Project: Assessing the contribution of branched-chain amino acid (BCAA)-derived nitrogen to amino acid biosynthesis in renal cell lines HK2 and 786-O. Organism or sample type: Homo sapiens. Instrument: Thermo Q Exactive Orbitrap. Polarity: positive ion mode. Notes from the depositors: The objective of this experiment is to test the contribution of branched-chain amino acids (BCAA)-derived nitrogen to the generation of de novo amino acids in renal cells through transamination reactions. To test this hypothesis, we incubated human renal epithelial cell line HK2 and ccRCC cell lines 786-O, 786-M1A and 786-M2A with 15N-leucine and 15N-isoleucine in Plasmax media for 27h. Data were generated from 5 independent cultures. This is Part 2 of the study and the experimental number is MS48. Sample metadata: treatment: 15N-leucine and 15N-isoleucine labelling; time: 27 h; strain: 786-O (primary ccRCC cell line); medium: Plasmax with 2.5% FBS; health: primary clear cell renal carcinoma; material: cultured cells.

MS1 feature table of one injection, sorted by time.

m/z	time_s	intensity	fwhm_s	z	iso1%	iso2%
98.984	20	5.6e5	13	-	-	-
98.984	37	5.9e5	14	-	-	-
187.998	51	9.1e4	67	-	-	-
98.984	52	6.0e5	16	-	-	-
233.914	56	1.0e6	98	-	-	-
199.180	65	8.4e4	25	-	-	-
145.985	74	4.0e5	82	-	-	-
237.910	75	2.2e5	79	-	-	-
212.127	78	8.2e4	7	-	-	-
216.066	79	6.2e5	6	-	-	-
250.050	79	5.1e5	6	-	-	-
212.086	79	1.1e5	9	-	-	-
315.157	79	7.8e4	8	-	-	-
339.288	81	7.1e5	6	1	24	-
578.358	81	6.9e5	5	1	34	-
497.277	81	2.6e5	5	-	-	-
385.272	81	1.9e5	6	-	-	-
212.084	81	1.2e5	15	-	-	-
627.532	82	5.9e5	6	1	45	-
603.532	82	3.7e5	6	-	-	-
577.517	82	3.2e5	5	-	-	-
629.548	82	2.9e5	6	-	-	-
575.501	82	1.2e5	5	-	-	-
625.517	83	2.6e5	6	-	-	-
626.519	83	2.3e5	7	-	-	-
679.415	83	2.3e5	8	-	-	-
605.548	83	2.1e5	5	-	-	-
702.210	84	8.8e5	8	3	89	-
684.200	84	6.2e5	9	1	61	37
618.398	84	5.7e5	12	1	39	-
703.211	84	5.1e5	8	1	61	-
728.555	84	5.0e5	10	1	46	-
722.509	84	4.6e5	10	-	-	-
429.371	84	4.2e5	16	-	-	-
738.538	84	3.7e5	10	-	-	-
703.542	84	3.0e5	5	-	-	-
744.508	84	2.6e5	7	2	106	-
742.534	86	1.0e6	13	1	49	-
690.455	86	8.6e5	9	1	31	-
422.325	86	8.3e5	9	-	-	-
